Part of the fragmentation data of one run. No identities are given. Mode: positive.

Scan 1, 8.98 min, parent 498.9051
90.9765 0.195
146.9834 0.401
158.9658 1.000
169.0505 0.183
173.0197 0.176
226.9504 0.715
235.1301 0.169
323.8678 0.202
330.2455 0.183
363.2146 0.202
423.8882 0.112
443.3023 0.206
496.2965 0.303
497.3080 0.142

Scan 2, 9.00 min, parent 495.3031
96.9200 0.108
158.9671 0.175
237.1026 0.119
297.2161 0.116
318.8481 0.158
324.3622 0.144
336.8059 0.094
359.2203 0.108
372.8280 0.097
394.2314 0.166
418.8429 0.127
475.2777 0.172
493.2420 0.105
495.3046 1.000

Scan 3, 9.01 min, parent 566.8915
145.1266 0.197
158.9657 0.350
200.1376 0.217
218.0539 0.189
226.9529 1.000
230.9375 0.236
277.1749 0.197
300.8849 0.197
335.2080 0.224
367.8987 0.272
397.0856 0.209
440.8711 0.189
446.7660 0.217
565.1290 0.236

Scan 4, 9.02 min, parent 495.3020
158.9644 0.132
172.1151 0.054
184.0732 0.048
246.9135 0.066
265.1352 0.076
288.9238 0.068
294.9456 0.060
358.1655 0.070
384.8515 0.053
410.8654 0.084
451.2573 0.068
463.2839 0.087
488.5327 0.050
495.3062 1.000

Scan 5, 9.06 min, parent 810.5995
146.9810 0.141
184.0739 1.000
185.0756 0.122
207.9988 0.443
226.9530 0.173
279.1831 0.107
308.9052 0.099
627.5367 0.316
683.5013 0.139
725.5662 0.107
742.5737 0.120
751.5247 0.115
752.5356 0.100
810.6047 0.331

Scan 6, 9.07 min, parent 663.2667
129.0888 0.298
147.0992 0.288
159.1395 0.332
210.1335 0.273
216.9210 0.268
221.1387 0.268
273.1473 0.288
479.8139 0.283
527.8769 0.283
578.8847 0.273
598.7956 0.361
621.3128 1.000
622.2758 0.385
643.2917 0.522

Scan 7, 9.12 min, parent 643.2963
158.9613 1.000
177.0906 0.564
194.1189 0.683
243.9515 0.584
244.1536 0.723
276.9298 0.752
284.2830 0.544
285.2983 0.713
305.1460 0.574
307.1134 0.555
319.1253 0.653
360.3411 0.594
371.7835 0.664
643.3015 0.842

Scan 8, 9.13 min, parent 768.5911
164.0092 0.296
184.0724 1.000
185.1305 0.186
191.1385 0.191
226.9510 0.812
268.1771 0.183
362.9296 0.354
419.7598 0.180
430.9171 0.233
585.5199 0.180
627.5532 0.296
708.4999 0.202
709.5140 0.393
768.5967 0.291

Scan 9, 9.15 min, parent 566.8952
137.0614 0.188
158.9654 0.311
168.1874 0.201
220.1484 0.147
226.9519 1.000
227.0915 0.154
279.2297 0.218
298.9100 0.160
303.1364 0.167
330.1985 0.160
368.8843 0.154
442.8582 0.208
449.1754 0.171
472.8035 0.246

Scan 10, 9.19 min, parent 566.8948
158.9634 0.521
159.9640 0.119
226.8936 0.156
226.9519 1.000
236.1382 0.117
237.1179 0.109
248.2193 0.144
322.8586 0.109
325.1620 0.150
464.3512 0.111
483.9511 0.158
501.8541 0.109
532.3583 0.142
563.3704 0.113

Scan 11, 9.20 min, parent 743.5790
120.9695 0.086
122.0598 0.087
184.0756 1.000
308.3074 0.125
336.9336 0.102
381.3083 0.138
401.7512 0.096
604.5493 0.112
681.4937 0.086
683.4977 0.252
684.5129 0.094
703.4739 0.102
704.4758 0.247
743.5876 0.094

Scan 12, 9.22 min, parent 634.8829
97.1023 0.142
158.9645 0.145
203.1644 0.110
226.9524 1.000
239.9611 0.142
291.2216 0.115
292.9189 0.130
335.2153 0.122
385.9220 0.125
520.3047 0.120
553.0822 0.140
631.4391 0.122
632.4097 0.130
632.5649 0.155

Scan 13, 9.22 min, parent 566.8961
158.9662 0.509
161.1872 0.130
184.0840 0.130
192.1800 0.160
226.9205 0.108
226.9532 1.000
227.9621 0.118
311.1339 0.138
322.8621 0.120
368.8728 0.125
503.2952 0.128
549.5774 0.110
565.2426 0.133
565.3845 0.118

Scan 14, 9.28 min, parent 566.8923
90.9766 0.110
117.0959 0.094
135.0025 0.104
158.9660 0.522
164.1902 0.106
207.0951 0.086
224.7462 0.088
226.9521 1.000
282.9601 0.126
291.1231 0.086
294.9416 0.151
390.8598 0.090
535.2782 0.114
563.8476 0.110

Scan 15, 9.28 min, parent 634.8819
90.9773 0.130
133.0900 0.180
158.9635 0.154
188.1048 0.142
213.1126 0.132
226.9527 1.000
277.1517 0.125
294.9285 0.137
297.0377 0.116
362.9378 0.118
398.8762 0.116
416.3498 0.147
423.8185 0.147
460.8412 0.173

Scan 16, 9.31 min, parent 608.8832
108.0557 0.180
115.0781 0.168
135.0048 0.165
151.0845 0.242
158.9688 0.136
179.0692 0.159
200.9544 1.000
226.9512 0.224
270.1493 0.174
270.9803 0.183
279.1599 0.139
336.9380 0.147
453.8060 0.180
485.8926 0.192

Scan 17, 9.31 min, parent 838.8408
184.0763 0.705
207.1295 0.386
226.9532 0.597
362.9316 1.000
430.9187 0.938
498.9053 0.455
590.3227 0.392
652.2470 0.358
654.5549 0.392
749.5688 0.364
768.5040 0.562
768.5836 0.614
777.6020 0.426
835.6711 0.528

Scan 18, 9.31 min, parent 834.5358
131.1068 0.462
184.0705 1.000
191.1248 0.504
200.1376 0.563
208.0048 0.555
219.1632 0.731
389.2524 0.479
430.9169 0.479
566.9015 0.773
733.2308 0.445
741.7919 0.647
768.6395 0.487
770.1354 0.462
799.9051 0.538

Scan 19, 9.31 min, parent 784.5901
200.9570 0.364
205.1447 0.495
239.8132 0.348
251.1502 0.375
302.0009 0.397
303.1988 0.359
338.2834 0.348
373.2124 0.364
602.8334 0.386
692.7988 0.386
780.5624 0.467
781.5718 0.630
782.5343 0.598
784.5826 1.000

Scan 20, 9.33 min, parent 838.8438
135.0048 0.262
151.0820 0.262
184.0737 0.258
200.9522 0.299
337.2845 0.262
362.9284 0.733
430.9191 1.000
458.2259 0.258
498.9055 0.407
566.9045 0.317
706.8082 0.330
769.5060 0.276
781.5104 0.299
806.5325 0.276

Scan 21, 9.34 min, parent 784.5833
158.9663 0.144
176.1305 0.101
184.0739 1.000
185.0709 0.111
226.9519 0.195
378.9128 0.103
423.2697 0.118
534.8568 0.104
583.4330 0.116
603.4017 0.104
674.3376 0.108
725.5822 0.128
781.5485 0.156
784.5945 0.139

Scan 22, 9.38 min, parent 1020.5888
158.9678 0.223
200.9522 0.201
253.1538 0.201
307.1762 0.216
382.3101 0.198
566.9045 0.212
840.7550 0.201
868.6414 0.245
884.6136 1.000
885.5689 0.219
885.6238 0.237
910.7263 0.205
915.5856 0.345
949.5826 0.209

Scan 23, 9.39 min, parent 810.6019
146.9834 0.118
184.0734 1.000
207.9987 0.307
329.9526 0.101
365.3076 0.104
404.9087 0.113
436.2158 0.098
467.2849 0.104
740.5658 0.124
743.5871 0.122
751.5140 0.107
807.5672 0.115
808.5816 0.116
810.6088 0.202

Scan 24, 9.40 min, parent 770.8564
164.0080 0.168
184.0747 1.000
185.0805 0.223
226.9533 0.215
244.1722 0.131
358.8696 0.131
362.9329 0.292
378.2622 0.125
545.2469 0.139
709.5088 0.399
711.5275 0.176
730.4914 0.219
768.4858 0.141
768.5885 0.211

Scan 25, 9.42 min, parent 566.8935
90.9773 0.114
104.1059 0.092
146.9786 0.090
158.9629 0.382
167.1128 0.084
184.0840 0.094
226.9531 1.000
228.9547 0.108
253.1475 0.125
284.2941 0.105
294.3136 0.088
390.8508 0.127
447.2752 0.084
563.4081 0.105

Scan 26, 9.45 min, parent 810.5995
131.0704 0.300
184.0704 0.625
207.9965 0.615
226.9525 0.631
367.2234 0.369
540.8945 0.679
584.8279 0.321
608.8750 0.449
627.5367 0.497
724.3016 0.321
742.5850 0.326
743.5834 0.390
808.5712 0.321
810.5955 1.000

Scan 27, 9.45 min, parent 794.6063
184.0751 1.000
191.1330 0.268
226.9551 0.489
381.2990 0.251
385.1092 0.281
437.2077 0.255
460.5336 0.362
606.5549 0.349
622.7773 0.260
704.7937 0.277
725.5676 0.408
726.5621 0.289
791.5838 0.251
794.5973 0.647

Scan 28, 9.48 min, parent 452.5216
129.9858 0.131
135.0071 0.134
140.9588 0.152
162.9023 0.137
180.0078 0.173
249.1106 0.176
256.3016 0.125
301.8937 0.134
338.0964 0.140
347.0177 0.152
371.1775 0.125
385.1756 0.152
385.2069 0.152
452.5220 1.000

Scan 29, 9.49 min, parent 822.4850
131.1000 0.303
146.9834 0.317
158.9638 0.284
184.0730 0.957
226.9544 0.577
293.1675 0.236
404.9047 0.240
415.2622 0.240
570.2882 0.264
621.8588 0.308
704.7303 0.240
745.8248 0.260
820.6561 0.255
822.4918 1.000

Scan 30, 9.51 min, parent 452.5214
135.0071 0.159
145.1002 0.159
153.1291 0.121
177.0826 0.118
198.1352 0.121
214.2530 0.164
228.2725 0.121
268.3010 0.154
289.2145 0.118
322.8575 0.144
331.1321 0.171
358.8810 0.134
371.1704 0.186
452.5218 1.000

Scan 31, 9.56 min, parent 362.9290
158.9623 1.000
159.9716 0.246
160.9725 0.268
217.0353 0.206
226.9529 0.237
229.7504 0.237
230.0643 0.219
240.0475 0.215
242.0539 0.232
282.8698 0.241
300.8934 0.211
322.3009 0.259
344.2205 0.197
346.2025 0.443

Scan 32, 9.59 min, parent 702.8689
184.0741 1.000
185.0767 0.175
226.9521 0.608
228.9577 0.083
294.9449 0.250
306.1028 0.078
313.2825 0.087
349.2754 0.087
359.8921 0.079
362.9286 0.323
394.2472 0.076
400.8780 0.070
560.5067 0.078
686.7095 0.071

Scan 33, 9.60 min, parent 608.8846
200.9523 1.000
201.9639 0.113
226.9496 0.148
227.9621 0.102
229.1656 0.113
242.9609 0.131
253.1475 0.105
267.9914 0.105
268.9370 0.129
270.9795 0.253
336.9338 0.149
427.8844 0.109
455.3166 0.113
544.8938 0.113

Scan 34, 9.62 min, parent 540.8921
129.9855 0.190
135.0071 0.171
158.9713 0.156
200.9530 1.000
226.9535 0.141
270.9808 0.217
309.1606 0.138
338.0159 0.156
476.7193 0.159
488.8847 0.147
502.4977 0.254
503.5140 0.138
516.3491 0.196
538.5894 0.141

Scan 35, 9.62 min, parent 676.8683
124.9995 0.265
158.9666 0.252
184.0765 0.634
200.9536 1.000
202.9886 0.281
308.9052 0.265
311.2644 0.332
312.2513 0.260
336.9343 0.613
403.9121 0.252
445.2865 0.248
446.9385 0.323
514.9075 0.248
567.8290 0.281

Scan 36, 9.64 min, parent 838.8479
180.0986 0.281
226.9532 0.599
273.1605 0.281
362.9249 0.765
430.9146 1.000
498.9064 0.331
566.8898 0.471
634.8953 0.405
635.9080 0.269
702.8543 0.393
702.8730 0.322
702.8853 0.260
768.5929 0.322
836.6917 0.293

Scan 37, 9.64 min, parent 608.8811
184.8923 0.264
197.9756 0.200
200.9541 1.000
226.9574 0.220
255.2162 0.153
315.1770 0.200
330.8896 0.183
336.9380 0.234
343.1874 0.166
393.8521 0.159
426.8641 0.153
452.2852 0.153
538.2523 0.190
606.5297 0.203

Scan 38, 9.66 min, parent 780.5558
226.9567 0.469
241.1743 0.374
258.3000 0.425
275.1674 0.357
363.2943 0.363
486.2963 0.352
684.8043 0.380
689.2412 0.380
699.7833 0.380
709.7213 0.363
723.4448 0.357
723.5144 0.402
777.5648 0.380
780.5515 1.000

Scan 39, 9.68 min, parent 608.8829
158.9644 0.305
200.9530 1.000
226.9502 0.376
243.9422 0.209
249.1514 0.177
265.9655 0.312
267.3141 0.202
270.9785 0.277
336.9267 0.365
356.0663 0.206
441.8286 0.202
557.8477 0.262
585.5020 0.195
591.8033 0.199

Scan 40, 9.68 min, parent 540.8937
135.0025 0.132
158.9633 0.321
175.0361 0.122
200.9532 1.000
270.9840 0.119
273.1835 0.119
336.9301 0.148
340.8980 0.130
368.3608 0.148
403.3084 0.119
499.2893 0.122
538.5869 0.179
538.8065 0.140
539.3286 0.117

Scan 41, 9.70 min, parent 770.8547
158.9638 0.301
184.0761 0.729
185.0751 0.155
226.9531 1.000
227.9530 0.197
294.9421 0.225
308.9297 0.147
362.9267 0.635
430.9167 0.215
430.9610 0.217
557.7490 0.137
709.5228 0.203
729.4762 0.179
768.5948 0.201

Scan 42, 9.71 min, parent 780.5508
107.0835 0.403
129.9858 0.453
146.9830 0.918
158.9629 0.396
199.0973 0.384
226.9541 0.528
248.8217 0.415
361.2834 0.598
392.3156 0.409
398.8723 0.465
443.9227 0.421
597.4796 0.566
721.4739 0.962
780.5607 1.000

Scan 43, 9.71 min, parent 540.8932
129.9858 0.315
134.0238 0.294
135.0009 0.941
135.1181 0.364
153.0503 0.326
158.9667 0.364
174.9492 0.321
200.9552 1.000
226.9579 0.348
242.9330 0.300
351.1861 0.278
423.2410 0.348
537.6186 0.374
538.6200 0.444

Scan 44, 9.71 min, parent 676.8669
184.0752 0.344
185.0682 0.229
200.9526 1.000
226.9516 0.389
239.8101 0.273
265.9686 0.389
270.9873 0.423
310.9303 0.251
336.9303 0.603
362.9369 0.315
404.9119 0.494
434.0238 0.232
472.9079 0.360
574.2827 0.259

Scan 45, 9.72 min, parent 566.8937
135.0788 0.074
156.0788 0.078
158.9658 0.270
183.0647 0.075
226.9534 1.000
227.9545 0.141
231.0918 0.064
270.3194 0.062
282.3211 0.072
285.3017 0.065
295.0106 0.083
345.2885 0.065
460.8198 0.065
519.1115 0.094

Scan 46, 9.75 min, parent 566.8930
158.9647 0.186
160.9775 0.072
217.1174 0.075
226.9520 1.000
294.9422 0.069
304.0241 0.073
390.8538 0.080
391.8482 0.075
408.8147 0.079
467.5603 0.085
532.3308 0.082
534.2703 0.065
543.3154 0.080
565.3253 0.069

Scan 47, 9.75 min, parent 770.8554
184.0724 0.735
226.9536 0.563
289.1468 0.241
294.9398 0.416
331.8968 0.237
362.9289 0.649
411.1842 0.273
430.9188 0.727
474.3020 0.261
482.3238 0.245
498.9050 1.000
660.7629 0.253
702.7769 0.257
768.5916 0.943

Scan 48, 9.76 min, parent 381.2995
90.9754 0.324
158.9663 0.374
176.0645 0.252
231.1311 0.353
235.0690 0.288
245.1348 0.360
248.1001 0.144
254.0476 0.043
255.1177 0.273
273.1572 0.281
315.2087 1.000
379.2072 0.309
379.3119 0.403

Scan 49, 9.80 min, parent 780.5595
135.0048 0.270
184.0737 0.552
216.9268 0.250
575.4924 0.311
580.4516 0.246
595.4885 0.262
597.4948 0.464
598.4722 0.319
617.8157 0.250
666.4844 0.262
681.1924 0.246
721.4784 0.851
722.4966 0.314
780.5631 1.000

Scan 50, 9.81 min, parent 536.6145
111.0469 0.131
129.9855 0.112
133.0831 0.092
200.9493 0.153
226.9521 0.159
265.1028 0.092
265.9705 0.141
284.3310 0.112
291.1367 0.098
329.2408 0.091
363.1729 0.098
431.7216 0.089
518.5538 0.091
536.6135 1.000

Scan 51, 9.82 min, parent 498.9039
90.9745 0.110
132.9890 0.161
158.9649 1.000
172.1256 0.135
182.0912 0.147
210.1883 0.133
226.9510 0.841
255.1225 0.129
284.1532 0.145
311.1515 0.129
322.8752 0.150
324.8714 0.196
344.8522 0.115
496.3365 0.124

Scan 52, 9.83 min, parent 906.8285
226.9484 0.895
294.9440 0.272
362.9313 0.493
430.9153 1.000
498.9072 0.330
523.7697 0.239
676.4324 0.254
677.4485 0.246
720.4823 0.228
724.8105 0.268
736.7487 0.246
768.4993 0.312
781.5975 0.235
823.5492 0.228

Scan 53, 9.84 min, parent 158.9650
131.0567 0.314
135.9847 0.350
142.0692 0.379
146.0904 1.000

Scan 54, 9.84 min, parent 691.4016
106.9517 0.086
176.1199 0.084
200.9493 0.154
226.9567 0.185
265.9453 0.096
359.1864 0.108
362.9189 0.139
368.8805 0.138
381.3068 0.083
422.8481 0.110
467.5216 0.102
573.8681 0.080
684.8176 0.089
691.3967 1.000

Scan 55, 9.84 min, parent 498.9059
90.9792 0.141
158.9654 0.688
162.9403 0.117
226.9513 1.000
244.2624 0.110
256.0531 0.113
295.1576 0.123
301.2060 0.119
310.9128 0.115
364.9881 0.104
397.1332 0.104
400.2447 0.110
413.1762 0.104
496.5804 0.130

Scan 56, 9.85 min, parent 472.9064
135.0032 0.268
200.9516 1.000
226.9523 0.164
235.1758 0.177
240.9116 0.151
261.1192 0.154
265.9635 0.147
270.9797 0.318
336.9297 0.144
356.8855 0.154
383.9034 0.161
406.3477 0.187
435.6548 0.164
471.3136 0.154

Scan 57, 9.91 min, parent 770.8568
177.1091 0.234
184.0743 0.748
226.9511 0.825
285.1673 0.266
294.9366 0.301
330.2057 0.294
362.9314 1.000
430.9125 0.584
430.9468 0.297
432.9299 0.276
614.8117 0.255
709.5190 0.510
729.4832 0.280
768.6115 0.252

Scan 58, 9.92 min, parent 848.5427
184.0747 0.546
186.1256 0.277
226.9526 0.461
467.8788 0.247
602.8348 0.314
616.8069 0.269
683.2821 0.314
700.3099 0.225
721.4747 0.240
722.2249 0.255
780.5472 1.000
781.5624 0.284
787.5388 0.232
792.6141 0.236

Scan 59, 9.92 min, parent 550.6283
140.9565 0.381
194.9350 0.424
221.1299 0.602
226.9534 0.932
231.9306 0.398
281.0151 0.458
283.3118 0.466
307.1483 0.381
337.9281 0.466
466.5343 0.398
518.3409 0.517
547.3945 0.475
548.3464 0.398
550.6311 1.000

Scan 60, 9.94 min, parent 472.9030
129.9914 0.311
132.9936 0.378
135.0014 0.446
135.1204 0.344
150.1320 0.392
158.9613 0.358
176.0829 0.399
200.9578 1.000
201.0537 0.399
201.9634 0.372
204.0732 0.351
266.9954 0.344
312.8811 0.365
471.3426 0.426

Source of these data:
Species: Homo sapiens
MS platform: maXis
Preparation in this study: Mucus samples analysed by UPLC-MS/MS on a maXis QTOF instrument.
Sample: material: sinus mucus
Study: CF sinusitis samples
